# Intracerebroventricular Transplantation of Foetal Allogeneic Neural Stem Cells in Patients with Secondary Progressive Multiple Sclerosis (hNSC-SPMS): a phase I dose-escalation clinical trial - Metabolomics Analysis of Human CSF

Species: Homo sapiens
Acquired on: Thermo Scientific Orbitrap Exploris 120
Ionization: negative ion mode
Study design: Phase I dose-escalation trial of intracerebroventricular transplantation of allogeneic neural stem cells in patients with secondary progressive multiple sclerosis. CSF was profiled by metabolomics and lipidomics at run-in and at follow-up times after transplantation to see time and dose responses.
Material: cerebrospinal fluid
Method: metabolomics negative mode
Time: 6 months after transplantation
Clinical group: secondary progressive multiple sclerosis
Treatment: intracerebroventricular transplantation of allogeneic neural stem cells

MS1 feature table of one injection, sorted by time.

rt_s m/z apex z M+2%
202 594.3756 9.3e4 - -
202 80.0016 8.0e4 - -
202 147.0186 7.2e4 - -
202 455.2315 1.7e5 - -
202 66.0098 1.2e5 - -
202 340.2032 8.6e4 - -
202 617.4821 2.7e5 1 -
202 701.5943 2.6e5 1 -
202 614.5448 1.9e5 - -
202 729.5528 1.1e5 - -
202 420.2960 1.1e5 - -
202 611.5258 1.0e5 - -
202 561.3647 1.0e5 - -
202 535.4022 8.1e4 - -
203 897.1853 1.4e6 1 45
203 581.1041 7.5e5 1 19
203 836.1873 6.6e5 - -
203 677.5496 3.8e5 1 40
203 473.3852 3.3e5 1 -
203 731.0667 2.0e5 1 44
203 253.2174 1.5e5 - -
203 445.2393 1.3e5 - -
203 92.0217 7.5e4 - -
203 795.1471 1.2e6 1 74
203 821.1163 8.5e5 1 56
203 857.0930 5.4e5 1 67
203 443.2420 4.9e5 - -
203 822.1663 3.5e5 1 63
203 371.0656 3.0e5 - -
203 588.3414 2.5e5 - -
203 653.4591 1.6e5 1 46
203 236.0962 1.6e5 - -
203 569.3285 1.5e5 - -
203 169.8338 1.5e5 - -
203 680.5491 1.4e5 - -
203 886.1098 1.2e5 - -
203 885.1128 1.2e5 - -
203 884.1122 1.0e5 - -
203 877.1060 9.5e4 - -
203 611.3290 7.7e4 - -
203 298.1564 7.2e4 - -
203 241.0389 7.3e4 - -
204 631.0788 1.1e5 - -
204 725.1430 9.7e4 - -
204 172.9580 9.4e4 - -
204 900.1822 3.0e5 1 -
204 93.0206 1.7e5 - -
204 366.2221 9.5e4 - -
204 671.1187 7.9e4 - -
204 613.1306 7.1e4 - -
204 159.9425 8.6e4 - -
204 655.0862 6.8e4 - -
204 729.1779 4.8e5 1 42
204 136.8632 2.3e5 - -
204 168.9894 8.5e4 - -
204 584.1027 7.3e4 - -
205 835.1877 1.3e6 - -
205 951.1249 4.3e5 1 65
205 815.1789 3.9e5 1 60
205 837.1859 3.4e5 1 -
205 365.2465 3.2e5 1 -
205 611.1329 2.3e5 - -
205 326.1878 1.4e5 - -
205 269.2486 5.0e5 1 -
205 827.1421 7.6e4 - -
206 811.1308 1.3e5 - -
206 653.0889 1.2e5 - -
206 738.1242 7.8e4 - -
206 93.0206 1.6e5 - -
206 873.1084 1.2e5 - -
206 654.0892 9.5e4 - -
206 825.1425 8.5e4 - -
206 241.0728 8.2e4 - -
206 739.1206 7.3e4 - -
207 861.0742 3.3e5 1 64
207 611.0967 1.1e5 1 33
207 737.1229 1.2e5 - -
207 893.1561 1.4e6 1 69
207 555.0803 2.0e5 1 46
207 821.1161 1.9e5 - -
207 872.1103 1.1e5 - -
207 835.1323 7.7e4 - -
208 803.1061 6.9e5 1 58
208 519.1036 6.5e5 1 21
208 123.9021 5.3e5 - -
208 579.1248 4.2e5 1 24
208 823.1156 1.1e5 1 -
208 857.0927 2.7e5 1 78
208 403.0921 1.9e5 - -
208 475.1317 1.6e5 1 -
208 153.8686 9.5e4 - -
208 511.1084 8.9e4 - -
208 935.1272 8.5e4 1 -
208 535.1526 7.7e4 - -
208 647.1097 8.7e4 - -
208 371.0658 2.7e5 - -
208 822.1662 2.1e5 1 65
208 241.0390 9.6e4 - -
208 819.1924 9.0e4 1 62
208 878.1062 8.8e4 1 -
208 877.1059 8.7e4 - -
209 795.1469 8.4e5 1 88
209 119.9470 1.3e5 - -
209 160.9374 9.1e4 - -
209 136.8632 2.7e5 - -
209 161.9136 2.0e5 - -
209 793.1679 1.9e5 1 60
209 99.9257 1.8e5 - -
209 295.2643 1.0e5 - -
210 158.9118 6.7e4 - -
210 392.3094 1.0e5 - -
210 595.1017 2.6e5 - -
210 667.1415 2.0e5 1 45
210 425.0710 9.5e4 - -
210 149.0608 6.9e4 - -
210 520.3936 6.8e4 - -
210 655.0686 6.7e4 - -
211 123.9021 6.1e5 - -
211 299.0264 2.4e5 - -
211 536.3808 1.1e5 - -
211 959.1503 1.2e5 1 -
211 293.1793 1.1e5 - -
211 575.1060 9.9e4 - -
211 190.8847 6.8e4 - -
211 929.1328 1.0e6 1 97
211 956.1513 3.4e5 1 58
211 201.9061 1.2e5 - -
211 705.0971 7.9e4 - -
212 497.0928 1.3e6 1 51
212 373.0452 3.7e5 1 17
212 447.0641 2.2e5 1 21
212 281.2486 1.0e5 - -
212 672.1492 9.4e4 - -
212 669.2985 7.5e4 - -
212 673.1498 7.3e4 1 -
212 171.8313 6.7e4 - -
212 80.9169 4.7e5 - -
212 78.9189 4.7e5 - -
212 879.0849 1.2e5 - -
212 225.0076 1.1e5 - -
212 824.1451 3.8e5 1 58
212 761.1498 3.6e5 1 48
212 880.0863 1.3e5 1 50
212 83.0251 1.0e5 - -
212 149.0096 4.1e5 - -
212 804.1608 2.5e5 1 38
213 283.0315 1.9e5 - -
213 126.9050 4.3e5 - -
213 78.9189 4.3e5 - -
214 803.1601 3.8e5 - -
214 94.9251 1.8e5 - -
214 733.1647 6.9e4 - -
214 149.0096 5.2e5 - -
214 501.0864 1.1e5 - -
214 759.1705 8.7e4 1 48
214 126.9050 4.7e5 - -
214 669.1207 2.7e5 1 -
214 968.2238 2.1e5 1 -
214 367.2434 1.2e5 - -
214 579.0699 1.0e5 1 -
214 277.1844 8.2e4 - -
214 569.3287 6.8e4 - -
215 857.0926 6.6e5 1 90
215 78.9189 4.4e5 - -
215 795.1468 3.6e5 1 76
215 822.1167 2.1e5 1 33
215 884.1116 9.4e4 1 68
215 241.0746 8.7e4 - -
215 821.1163 2.2e5 - -
215 951.2342 1.1e5 - -
215 74.9907 8.8e4 - -
215 159.9393 5.2e5 - -
215 945.2019 8.8e5 1 23
215 735.1441 3.5e5 1 75
215 135.8948 2.8e5 - -
215 371.0658 2.6e5 1 22
215 132.9002 1.6e5 - -
215 970.2233 1.4e5 1 24
215 855.1133 7.3e4 - -
216 80.9169 4.5e5 - -
216 112.9861 1.2e6 1 -
216 169.8337 1.8e5 - -
216 160.8693 9.5e4 - -
216 248.5817 7.8e4 - -
216 118.9183 4.5e5 - -
216 134.8661 3.9e5 - -
217 149.0096 5.7e5 - -
217 126.9050 4.3e5 - -
217 174.8871 2.0e5 - -
217 873.1067 9.5e4 - -
217 474.3883 9.0e4 - -
217 256.8463 2.6e5 - -
217 871.1090 1.6e5 - -
217 295.2643 1.5e5 - -
217 449.3402 1.4e5 - -
217 82.9541 1.2e5 - -
217 171.8320 9.9e4 - -
217 132.8679 1.3e6 - -
217 748.1487 8.2e5 1 46
217 685.1517 5.3e5 1 42
217 136.8632 3.5e5 - -
217 505.0513 2.8e5 1 31
217 667.1411 2.4e5 1 47
217 523.0622 1.2e5 - -
218 118.9183 4.3e5 - -
218 803.0866 4.1e5 1 59
218 94.9808 1.5e5 - -
218 227.2017 7.6e4 - -
218 806.1348 5.6e5 1 51
218 217.8539 2.4e5 - -
218 861.0741 1.7e5 1 80
218 137.8919 1.2e5 - -
218 952.2348 9.0e4 - -
218 214.8593 1.2e5 - -
218 134.8649 7.4e5 - -
218 158.8709 2.8e5 - -
218 162.8662 8.5e4 - -
219 125.9003 6.3e5 - -
219 953.2332 8.2e4 - -
219 423.0740 1.4e5 - -
219 872.1097 1.1e5 - -
219 955.1214 8.9e4 - -
219 672.1183 6.9e5 - -
219 803.1039 3.7e5 1 50
219 731.0661 3.0e5 1 65
219 127.8973 2.8e5 - -
219 240.0771 2.1e5 - -
219 836.1323 1.2e5 - -
219 198.9317 9.0e4 - -
219 237.0987 8.1e4 - -
219 160.9433 7.5e4 - -
219 825.1458 6.2e5 - -
219 114.9361 5.8e5 - -
219 125.8991 4.7e5 - -
219 857.0933 4.3e5 1 81
219 822.1168 3.4e5 - -
219 468.2896 3.0e5 - -
219 165.0194 2.0e5 - -
219 240.0810 1.5e5 - -
219 445.2392 1.3e5 - -
219 588.3417 1.3e5 - -
219 443.1957 1.0e5 - -
219 653.0886 9.8e4 - -
220 879.0855 8.9e5 1 66
220 826.1437 5.7e5 1 -
220 92.0216 5.6e5 - -
220 761.1494 4.8e5 - -
220 596.1745 4.6e5 - -
220 762.1505 3.9e5 - -
220 732.1178 3.4e5 1 -
220 731.1211 3.1e5 - -
220 115.0401 1.0e5 - -
220 824.1454 1.0e6 - -
220 510.3649 4.9e5 - -
220 93.0189 3.1e5 - -
220 753.1026 2.5e5 - -
220 823.1147 2.4e5 - -
220 74.9900 2.1e5 - -
220 375.0421 2.0e5 - -
220 581.0485 1.8e5 - -
220 678.5519 1.6e5 - -
220 683.1725 1.4e5 - -
221 316.0742 9.1e5 - -
221 521.0829 3.8e5 - -
221 298.0463 1.1e6 - -
221 74.9908 6.0e5 - -
221 299.0265 5.6e5 - -
221 800.1967 5.3e5 1 -
221 447.0641 4.7e5 - -
221 247.0438 4.3e5 - -
221 156.9447 3.4e5 - -
221 227.0219 3.4e5 - -
221 522.0829 2.5e5 - -
221 374.0447 2.3e5 - -
221 846.2035 2.3e5 1 -
221 611.3836 2.1e5 - -
221 721.1471 1.6e5 - -
221 337.2358 1.3e5 - -
221 351.2027 1.2e5 - -
221 572.1298 7.4e5 1 -
221 536.1529 7.2e5 1 -
221 92.0216 5.5e5 - -
221 115.0037 4.9e5 - -
221 781.0942 2.9e5 - -
221 465.1098 2.4e5 - -
221 407.2655 2.1e5 - -
221 93.0013 2.0e5 - -
221 371.0661 1.9e5 - -
221 576.1617 1.8e5 - -
221 160.8679 1.6e5 - -
221 243.0533 1.1e6 - -
221 226.0615 7.3e5 - -
221 321.0628 5.2e5 - -
221 315.0579 4.2e5 - -
221 419.1514 4.2e5 - -
221 285.0653 2.3e5 - -
221 169.0345 2.0e5 - -
221 445.2392 2.0e5 - -
221 746.1178 2.0e5 - -
221 211.0464 1.8e5 - -
221 317.0789 1.7e5 - -
222 275.0543 1.3e6 - -
222 299.0988 1.0e6 - -
222 800.1602 6.9e5 1 -
222 277.0514 5.7e5 - -
222 443.2421 4.1e5 - -
222 99.9257 4.0e5 - -
222 507.1216 3.6e5 - -
222 317.0723 3.6e5 - -
222 421.1483 2.2e5 - -
222 241.0391 6.2e5 - -
222 173.0251 4.2e5 - -
222 535.0984 1.5e5 - -
222 136.8917 8.2e5 - -
222 802.1961 2.7e5 - -
222 589.3363 1.5e5 - -
222 159.9393 7.9e5 - -
223 136.8631 2.5e5 - -
223 655.0684 2.4e5 - -
223 265.1480 1.3e5 - -
223 803.0870 1.4e6 1 56
223 505.0511 1.4e6 1 22
223 748.1481 1.1e6 1 55
223 523.0622 4.8e5 1 30
223 745.1177 3.3e5 - -
223 433.0662 1.5e5 - -
223 93.0206 1.4e5 - -
223 180.0336 1.2e5 - -
223 667.1411 1.3e6 1 40
223 880.0858 6.7e5 1 43
223 655.1227 3.7e5 1 -
223 126.9050 3.7e5 - -
223 299.0809 3.4e5 - -
223 747.1154 1.9e5 - -
223 677.1046 1.9e5 - -
223 641.1070 1.8e5 - -
223 522.0829 1.6e5 - -
223 731.1213 1.3e5 - -
223 449.0611 1.3e5 - -
224 824.1453 5.8e5 1 55
224 761.1495 3.9e5 - -
224 931.1311 2.4e5 1 -
224 581.0498 2.0e5 - -
224 879.0854 7.3e5 - -
224 762.1502 3.4e5 1 -
224 929.1328 2.0e5 - -
224 930.1331 1.9e5 - -
224 160.9375 1.9e5 - -
224 423.0740 1.3e5 - -
224 216.8538 1.0e6 - -
224 893.1560 6.9e5 - -
224 821.1163 5.6e5 1 65
224 857.0924 3.1e5 1 89
224 247.0439 1.6e5 - -
224 753.1026 1.5e5 - -
224 163.0614 1.1e5 - -
224 669.2981 1.0e5 - -
224 847.2035 8.3e4 - -
224 256.8464 4.4e5 - -
224 805.1062 2.9e5 - -
224 897.1528 1.6e5 - -
224 731.0664 1.5e5 - -
224 82.9542 1.5e5 - -
224 780.1157 7.6e4 - -
225 500.0900 1.7e5 - -
225 136.8629 1.7e5 - -
225 225.0077 1.5e5 - -
225 373.0452 8.1e5 1 19
225 467.2866 7.5e5 - -
225 341.1740 6.6e5 - -
225 507.1216 6.1e5 - -
225 87.0088 5.8e5 - -
225 593.3733 5.1e5 1 -
225 425.1853 4.1e5 1 -
225 248.0799 3.9e5 2 -
225 803.1065 3.7e5 - -
225 392.3094 3.4e5 - -
225 804.1073 3.2e5 - -
225 253.2172 3.2e5 - -
225 343.1709 2.8e5 - -
225 237.0984 1.8e5 - -
225 824.1165 1.8e5 - -
225 509.1179 1.7e5 - -
225 534.3543 1.5e5 - -
225 112.9551 1.5e5 - -
225 403.3248 1.3e5 - -
225 161.1003 1.1e5 - -
225 720.1501 1.1e5 1 -
225 525.2013 1.1e5 - -
225 227.0413 1.1e5 - -
225 547.4222 1.0e5 - -
225 569.3288 1.0e5 - -
225 300.0259 1.0e5 - -
225 210.0442 9.9e4 - -
225 835.1319 9.5e4 - -
225 300.0982 9.2e4 - -
225 112.9993 8.1e4 - -
225 519.3907 8.5e5 1 -
225 645.1305 7.0e5 1 72
225 473.3852 6.2e5 1 -
